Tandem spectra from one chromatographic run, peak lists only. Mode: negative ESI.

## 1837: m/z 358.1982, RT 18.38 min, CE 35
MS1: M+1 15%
strong (>30%): 229.1920 209.0928 127.9153
medium (5-30%): 314.2648 311.9944 300.1695 243.1035 232.0511 146.0250 129.9383
weak (<5%): 340.2003 296.1346

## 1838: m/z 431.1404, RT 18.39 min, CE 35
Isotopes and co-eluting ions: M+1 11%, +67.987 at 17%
strong (>30%): 341.2023 178.9822 161.0011
medium (5-30%): 414.2793 413.1600 411.2803 395.2017 384.8466 373.0036 372.3449 362.8495 340.2401 333.0985 318.7903 314.7087 302.0569 280.9043 276.9385

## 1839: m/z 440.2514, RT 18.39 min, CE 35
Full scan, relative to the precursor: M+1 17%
strong (>30%): 422.2859 325.4001 210.0526
medium (5-30%): 402.2419 396.1811 394.1103 350.1581 307.3547 237.1605 228.1257 211.0716
weak (<5%): 404.3897 395.0282 372.9268 322.3964 269.8777

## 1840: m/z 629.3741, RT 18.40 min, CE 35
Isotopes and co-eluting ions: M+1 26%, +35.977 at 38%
strong (>30%): 612.4428 585.5219 483.3636 439.4110 386.2022 342.2872
medium (5-30%): 610.9355 597.0252 593.5321 591.1288 568.4066 565.3067 560.9012 538.9996 516.8569 492.7829 440.7593 268.0616

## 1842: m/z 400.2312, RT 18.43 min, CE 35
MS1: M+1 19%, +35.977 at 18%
strong (>30%): 285.3309
medium (5-30%): 383.2442 382.2654 358.3048 268.2778 267.2802

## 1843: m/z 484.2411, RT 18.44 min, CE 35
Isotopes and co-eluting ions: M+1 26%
strong (>30%): 355.2003
medium (5-30%): 447.9318 440.4262 394.0933 337.2495
weak (<5%): 466.3443 438.1097 304.0554 294.2959

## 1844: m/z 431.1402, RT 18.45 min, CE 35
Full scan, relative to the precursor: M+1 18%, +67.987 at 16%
strong (>30%): 362.9889 341.0505 160.9907
medium (5-30%): 413.3747 392.8854 385.3350 343.1790 318.8929 298.8062 280.7916 257.7894 179.0578 177.0692
weak (<5%): 373.0094 333.7108 312.9580 284.3552 263.1029

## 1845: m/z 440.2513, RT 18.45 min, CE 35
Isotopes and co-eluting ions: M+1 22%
strong (>30%): 422.3427 325.3964
medium (5-30%): 402.3133 396.0525 394.7763 372.2754 355.8477 350.2323 337.3982 307.2676 260.2600 228.2144 211.2615 210.0786
weak (<5%): 378.2177 376.1645 341.9084 162.1878

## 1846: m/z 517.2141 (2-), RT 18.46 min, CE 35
strong (>30%): 499.2927
medium (5-30%): 481.1387 448.8434 388.3123 370.3095
weak (<5%): 470.8423 387.5630 380.7517

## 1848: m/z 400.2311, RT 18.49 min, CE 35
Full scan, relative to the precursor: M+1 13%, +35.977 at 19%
strong (>30%): 285.2542
medium (5-30%): 383.3282 382.2508 358.2847 268.1912 267.2059

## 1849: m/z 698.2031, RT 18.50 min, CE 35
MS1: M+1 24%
strong (>30%): 600.4012
medium (5-30%): 582.3125 570.4002 384.2941 366.1418
weak (<5%): 679.6604 552.4373

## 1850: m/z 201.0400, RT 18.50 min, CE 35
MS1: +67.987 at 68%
strong (>30%): 88.9382

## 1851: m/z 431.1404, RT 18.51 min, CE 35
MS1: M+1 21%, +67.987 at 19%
strong (>30%): 395.0661 362.8495 340.9972 161.0058
medium (5-30%): 412.8492 319.0122 281.1938 203.1069 178.9279
weak (<5%): 413.7616 332.8948 271.1904 234.0132

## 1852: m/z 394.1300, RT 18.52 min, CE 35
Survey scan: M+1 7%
strong (>30%): 330.2287 265.1631 257.1365 247.0656
medium (5-30%): 376.0953 350.2446 248.1056 221.1813 146.0044 127.8547

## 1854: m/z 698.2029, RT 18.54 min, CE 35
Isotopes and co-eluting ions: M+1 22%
strong (>30%): 600.3232
medium (5-30%): 680.3469 582.3114 570.4130 552.2117 384.2982 366.2208
weak (<5%): 238.1437

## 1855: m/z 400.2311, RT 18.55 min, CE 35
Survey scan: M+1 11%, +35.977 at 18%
strong (>30%): 285.2595
medium (5-30%): 383.3543 382.2138 358.3721 268.1891 267.2602
weak (<5%): 130.9400

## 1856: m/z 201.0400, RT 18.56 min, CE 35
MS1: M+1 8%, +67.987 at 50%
strong (>30%): 183.0421 157.0182 129.0381 111.0461 87.8762
medium (5-30%): 155.0595 130.9665 127.0871 102.0274 70.9293

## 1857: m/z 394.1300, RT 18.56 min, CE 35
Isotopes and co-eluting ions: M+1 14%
strong (>30%): 265.0899 257.1184
medium (5-30%): 376.0759 375.2278 350.0970 330.2979 247.1216 221.1801 128.0050
weak (<5%): 358.3155 326.0688 286.0769 282.9746 202.9885 188.1276 146.1015

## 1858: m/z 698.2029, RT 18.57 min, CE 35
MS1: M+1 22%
strong (>30%): 601.4017 600.3087
medium (5-30%): 583.4308 582.3257 570.3521 384.2098 366.0457 238.1699
weak (<5%): 681.2961 552.1418 385.2228

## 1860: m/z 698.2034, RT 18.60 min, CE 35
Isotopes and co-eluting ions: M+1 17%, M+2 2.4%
strong (>30%): 600.3179 384.2640
medium (5-30%): 680.2530 582.3931 570.4061 366.3211 238.1321
weak (<5%): 513.4724

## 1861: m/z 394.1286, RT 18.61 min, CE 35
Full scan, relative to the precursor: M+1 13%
strong (>30%): 330.2142 265.1079 257.0649 247.0483
medium (5-30%): 376.4144 286.2091 248.1668 221.1677 146.1415 128.0377
weak (<5%): 378.9754 348.2360 336.9993 204.1024

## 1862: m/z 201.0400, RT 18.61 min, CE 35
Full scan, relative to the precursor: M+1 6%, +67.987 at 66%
strong (>30%): 88.8677

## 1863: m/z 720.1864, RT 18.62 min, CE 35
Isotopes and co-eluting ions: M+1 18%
strong (>30%): 622.4250
medium (5-30%): 702.1714 604.3975 600.5664 592.3655 574.3545 387.8645
weak (<5%): 673.7824 598.3846 535.0827 476.2841 406.3429

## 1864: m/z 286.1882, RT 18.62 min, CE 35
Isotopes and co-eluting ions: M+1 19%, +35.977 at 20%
strong (>30%): 244.2469
medium (5-30%): 269.2546 226.1921

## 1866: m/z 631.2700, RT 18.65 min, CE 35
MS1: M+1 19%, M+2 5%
strong (>30%): 613.3561 587.3655 569.4361 512.3480
medium (5-30%): 530.3827 238.1199
weak (<5%): 595.0721 540.9095 494.3405 441.3256 384.3148

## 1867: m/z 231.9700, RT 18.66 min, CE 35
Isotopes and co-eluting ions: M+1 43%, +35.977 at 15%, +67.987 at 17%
strong (>30%): 187.9133
weak (<5%): 171.8874

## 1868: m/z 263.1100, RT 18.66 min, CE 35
strong (>30%): 199.0424 155.1008
medium (5-30%): 248.0969 219.0706 216.9534 172.0431
weak (<5%): 172.9892 164.0663

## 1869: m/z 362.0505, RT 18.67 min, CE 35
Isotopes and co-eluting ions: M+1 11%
strong (>30%): 211.0699
medium (5-30%): 343.9117 317.9000
weak (<5%): 316.0172

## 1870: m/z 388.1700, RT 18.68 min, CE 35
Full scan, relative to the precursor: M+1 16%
strong (>30%): 370.2431 259.1976 241.1278
medium (5-30%): 369.3872 344.1252 343.3348 342.0885 298.0733 284.2078 239.0089 127.9728
weak (<5%): 351.9731 320.1034 314.1639 276.0451 237.1198 224.0264 178.9391

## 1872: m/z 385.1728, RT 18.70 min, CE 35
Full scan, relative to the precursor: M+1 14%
strong (>30%): 367.2276
medium (5-30%): 239.1488 127.9936

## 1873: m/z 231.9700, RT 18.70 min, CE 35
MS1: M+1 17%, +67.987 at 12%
strong (>30%): 187.9578
weak (<5%): 172.0132

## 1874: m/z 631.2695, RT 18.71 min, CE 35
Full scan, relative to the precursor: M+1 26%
strong (>30%): 613.2484 587.3754 569.4451 439.2477
medium (5-30%): 595.4088 530.2995 512.3698 502.2519 482.0437 458.4133 441.3243
weak (<5%): 614.0179 551.9256 527.2999 494.4655 440.0565 360.3146 238.2277

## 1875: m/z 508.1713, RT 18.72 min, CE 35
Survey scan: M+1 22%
strong (>30%): 464.1905 444.2482 379.1680 335.1432
medium (5-30%): 491.3554 490.4212 489.4157 474.3242 418.3236 400.3769 394.4209 360.9888 358.0815 317.1579 265.0895 232.0441 229.9064
weak (<5%): 417.5108

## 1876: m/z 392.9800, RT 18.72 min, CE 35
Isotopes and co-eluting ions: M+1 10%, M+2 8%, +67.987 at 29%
strong (>30%): 348.9202 289.7216 257.0232 246.0476 199.9418
medium (5-30%): 347.1573 321.0277 260.8744 156.0025

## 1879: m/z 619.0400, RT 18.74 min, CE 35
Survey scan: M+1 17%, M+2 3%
strong (>30%): 427.1030
medium (5-30%): 426.4544 416.2761
weak (<5%): 601.3528

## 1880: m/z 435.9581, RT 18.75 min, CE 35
strong (>30%): 418.0292 392.0439 332.0211 301.7834 258.0017
medium (5-30%): 417.2369 345.9462 330.9681 287.9331 285.8777 244.0437 199.9408
weak (<5%): 400.1677 391.3983 329.6511 304.0872 289.9862

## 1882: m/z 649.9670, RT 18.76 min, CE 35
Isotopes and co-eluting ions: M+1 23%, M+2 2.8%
strong (>30%): 632.4467 631.3918 614.2529 457.9503
medium (5-30%): 615.1248 606.4230 503.4277 440.0929 413.4873
weak (<5%): 585.4684 583.3973 568.6414 482.8564 434.2286 392.3464

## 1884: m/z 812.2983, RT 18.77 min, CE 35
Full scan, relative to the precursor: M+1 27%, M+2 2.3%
strong (>30%): 714.4371 713.3832 712.4719 515.3378
medium (5-30%): 794.4549 793.5622 781.7241 731.4973 708.6785 668.3264 649.5767 622.4328 620.6793 604.2753 514.5338 497.2397 387.4708 384.3294

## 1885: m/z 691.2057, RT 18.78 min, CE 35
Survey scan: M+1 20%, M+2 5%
strong (>30%): 499.2237 487.4316
medium (5-30%): 673.4150 672.3340 647.3639 593.5187 562.3574 488.2849 419.1978
weak (<5%): 592.1293 518.3467

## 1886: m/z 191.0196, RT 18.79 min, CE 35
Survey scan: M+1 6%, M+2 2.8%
strong (>30%): 110.8523
medium (5-30%): 172.9578

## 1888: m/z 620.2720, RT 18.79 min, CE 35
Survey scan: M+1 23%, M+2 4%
strong (>30%): 576.3536 491.2881 447.2803
medium (5-30%): 603.3290 602.3550 378.2066 258.1547
weak (<5%): 474.2405 430.3281 381.1991

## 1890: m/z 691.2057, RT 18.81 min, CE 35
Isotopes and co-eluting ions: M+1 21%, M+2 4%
strong (>30%): 499.2455 487.3214
medium (5-30%): 673.5241 672.5412 647.5784 593.2169 575.4376 562.3937 561.2209 518.4224 488.4380
weak (<5%): 627.2882 592.3120 419.0258

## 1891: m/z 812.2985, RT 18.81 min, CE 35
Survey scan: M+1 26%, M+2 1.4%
strong (>30%): 714.4531 713.3566
medium (5-30%): 794.3755 793.6660 775.4530 731.4145 711.2131 696.4431 695.5782 683.3580 637.5712 515.3010 514.4263 367.8986
weak (<5%): 795.5179 498.3047 497.3437 384.2328

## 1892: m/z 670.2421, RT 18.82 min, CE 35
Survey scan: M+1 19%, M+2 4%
strong (>30%): 652.3434 626.4782 572.3387 571.4112
medium (5-30%): 651.3050 640.4285 596.1901 578.4763 568.5991 562.4626 542.1349 541.5184 522.3931 507.2307 498.2272 478.2614 406.2097 244.2132

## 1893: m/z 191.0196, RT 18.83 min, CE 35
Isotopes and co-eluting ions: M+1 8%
strong (>30%): 110.8769
medium (5-30%): 172.9061

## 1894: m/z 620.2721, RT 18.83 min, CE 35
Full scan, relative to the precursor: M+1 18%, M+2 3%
strong (>30%): 576.3000 491.2564 447.2697
medium (5-30%): 603.3026 602.2975 378.2412 258.2520
weak (<5%): 558.1606 430.2731 381.1676

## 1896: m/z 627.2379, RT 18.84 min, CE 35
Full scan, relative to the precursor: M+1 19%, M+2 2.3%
strong (>30%): 610.2733 609.3226
medium (5-30%): 592.3414 481.2383 480.2773 463.1643 370.1811 352.1437 255.1334 238.1633 224.0624
weak (<5%): 256.1791

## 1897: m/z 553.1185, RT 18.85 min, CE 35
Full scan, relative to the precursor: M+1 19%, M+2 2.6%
strong (>30%): 455.1454 326.0645
medium (5-30%): 307.9869 257.1040 215.1271 197.1358 179.0289

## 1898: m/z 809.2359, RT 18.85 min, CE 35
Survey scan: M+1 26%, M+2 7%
strong (>30%): 711.3275
medium (5-30%): 693.3354 513.2900 384.2614
weak (<5%): 681.3889 495.2966

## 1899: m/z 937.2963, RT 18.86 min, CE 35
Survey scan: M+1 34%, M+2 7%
strong (>30%): 839.3619
medium (5-30%): 821.3673 641.3923 512.3148
weak (<5%): 809.4384

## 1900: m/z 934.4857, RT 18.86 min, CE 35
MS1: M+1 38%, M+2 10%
strong (>30%): 916.3758 854.6706 836.3322 760.5702
medium (5-30%): 852.8980 818.2692 772.3514 759.7718 758.3820 742.3634 665.2112 613.2069 499.1984
weak (<5%): 890.8374 771.5529 738.5461 724.5190 559.7476

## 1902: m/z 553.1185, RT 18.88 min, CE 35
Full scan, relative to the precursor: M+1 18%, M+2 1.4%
strong (>30%): 455.1638 326.1164
medium (5-30%): 308.0663 215.0184 197.1017 179.0148
weak (<5%): 535.3708 257.1516

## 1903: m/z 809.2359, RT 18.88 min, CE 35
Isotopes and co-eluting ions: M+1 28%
strong (>30%): 711.3338
medium (5-30%): 693.4646 513.2947 384.2518
weak (<5%): 681.3895 495.2992

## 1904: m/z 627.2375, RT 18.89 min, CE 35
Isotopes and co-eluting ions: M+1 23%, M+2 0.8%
strong (>30%): 610.2733 609.3214
medium (5-30%): 481.2590 480.2929 370.2845 352.1004 255.1009 238.1683 224.0622
weak (<5%): 592.4628 256.1897

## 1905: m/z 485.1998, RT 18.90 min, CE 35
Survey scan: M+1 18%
strong (>30%): 441.2633
medium (5-30%): 384.2525 366.1883 238.0793

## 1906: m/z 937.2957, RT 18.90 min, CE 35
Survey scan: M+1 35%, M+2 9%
strong (>30%): 839.3904
medium (5-30%): 821.2978 641.4203 512.2861
weak (<5%): 809.4333

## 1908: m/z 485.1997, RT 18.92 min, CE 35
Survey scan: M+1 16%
strong (>30%): 441.2490
medium (5-30%): 384.3061 366.2229 238.1019

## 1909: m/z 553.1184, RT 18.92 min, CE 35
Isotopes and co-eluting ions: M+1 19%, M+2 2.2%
strong (>30%): 455.2294 326.0466
medium (5-30%): 507.2944 215.0989 179.0798
weak (<5%): 534.3445 257.0565 197.0359

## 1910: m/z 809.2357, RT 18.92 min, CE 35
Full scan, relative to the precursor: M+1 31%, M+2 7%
strong (>30%): 711.3309
medium (5-30%): 693.3645 513.3759 384.2086
weak (<5%): 681.3004

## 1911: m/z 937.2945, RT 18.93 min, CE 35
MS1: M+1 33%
strong (>30%): 839.3530
medium (5-30%): 821.3630 641.4189 512.2722
weak (<5%): 809.4076

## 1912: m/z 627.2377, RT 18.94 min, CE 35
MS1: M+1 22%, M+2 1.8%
strong (>30%): 610.3592 609.3389
medium (5-30%): 481.2331 480.2492 370.2201 352.1725 255.1512 238.1799 224.0453
weak (<5%): 592.4106 463.1346 256.0804

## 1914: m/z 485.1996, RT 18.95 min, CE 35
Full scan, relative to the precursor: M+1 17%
strong (>30%): 441.2423
medium (5-30%): 384.2385 366.1959
weak (<5%): 355.3044 238.1809

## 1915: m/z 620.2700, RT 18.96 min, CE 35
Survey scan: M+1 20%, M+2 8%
strong (>30%): 576.3989 491.3187 447.2977
medium (5-30%): 603.3743 602.4108 474.1671 430.3422 378.1949 258.1948
weak (<5%): 601.3893 522.2242 429.0963 428.0992 381.1638

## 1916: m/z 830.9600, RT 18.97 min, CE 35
strong (>30%): 810.6143 809.9997 766.7663 733.3586 704.6343 572.0509
medium (5-30%): 822.3713 813.2047 806.4186 801.0468 758.5519 757.7645 752.9432 745.7145 702.7661 640.1873 535.1596 517.3780

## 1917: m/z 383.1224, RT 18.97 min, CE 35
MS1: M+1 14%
strong (>30%): 202.0913 179.9744
weak (<5%): 163.0502

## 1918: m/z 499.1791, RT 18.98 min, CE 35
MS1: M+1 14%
strong (>30%): 481.2188 238.0770
medium (5-30%): 482.2447 463.4461 384.2056 367.2549 353.0908 352.1415 349.1297 348.2295 256.1697 255.2010 242.0549 239.0946 224.1410
weak (<5%): 462.7230 366.1243 335.1429

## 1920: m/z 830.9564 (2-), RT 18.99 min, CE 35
strong (>30%): 1145.6501 1144.6837 810.1613 766.7620 733.3953 704.7411
medium (5-30%): 1516.8491 1515.8324 1016.6953 1015.7327 992.6253 822.4473 813.6718 757.8268 640.2200 572.5681 571.9478 507.6532

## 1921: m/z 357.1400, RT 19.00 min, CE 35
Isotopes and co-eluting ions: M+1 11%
strong (>30%): 313.1440
medium (5-30%): 256.1107 238.1497

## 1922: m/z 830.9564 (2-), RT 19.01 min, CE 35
strong (>30%): 1145.6825 1144.6575 810.2034 767.6259 766.8304 733.3361 704.7862 572.1228
medium (5-30%): 1516.8058 1515.8615 1016.6647 822.3226 813.2861 811.1262 702.5422 640.0701 535.3234 517.4473

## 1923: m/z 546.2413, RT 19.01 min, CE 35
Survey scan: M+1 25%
strong (>30%): 502.2983
medium (5-30%): 528.2741 458.3600 417.2049 373.2701 329.2006
weak (<5%): 507.2678 348.2026 337.0643

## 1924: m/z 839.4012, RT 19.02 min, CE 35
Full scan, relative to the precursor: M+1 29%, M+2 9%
strong (>30%): 822.4348 821.4555 797.4709 663.4072 534.4889
medium (5-30%): 820.7958 809.5012 804.5635 803.3934 702.5214 646.4176 645.3904 628.3256 621.4995 552.4162 517.3629 492.4630
weak (<5%): 526.5182

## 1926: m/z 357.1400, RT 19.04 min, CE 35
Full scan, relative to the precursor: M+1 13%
strong (>30%): 313.1571
medium (5-30%): 256.2243 238.2074

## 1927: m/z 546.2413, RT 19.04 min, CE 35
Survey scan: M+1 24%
strong (>30%): 502.2755
medium (5-30%): 528.2636 458.2522 417.3063 373.2784 329.2651
weak (<5%): 507.2553 285.2404

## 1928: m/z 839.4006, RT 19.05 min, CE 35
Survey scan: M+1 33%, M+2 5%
strong (>30%): 822.5042 821.4137 797.4571 663.4268 534.3901
medium (5-30%): 803.4435 779.4710 702.4585 684.4714 646.4041 645.4897 621.4033 552.3741 517.4545 492.4691
weak (<5%): 809.6335 777.5361 624.3712

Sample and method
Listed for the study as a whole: food metagenome, blank sample
Instrument: LTQ-FT (Thermo Fisher Scientific)
Sample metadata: food: Cheeses (processed); organism: food metagenome
Project: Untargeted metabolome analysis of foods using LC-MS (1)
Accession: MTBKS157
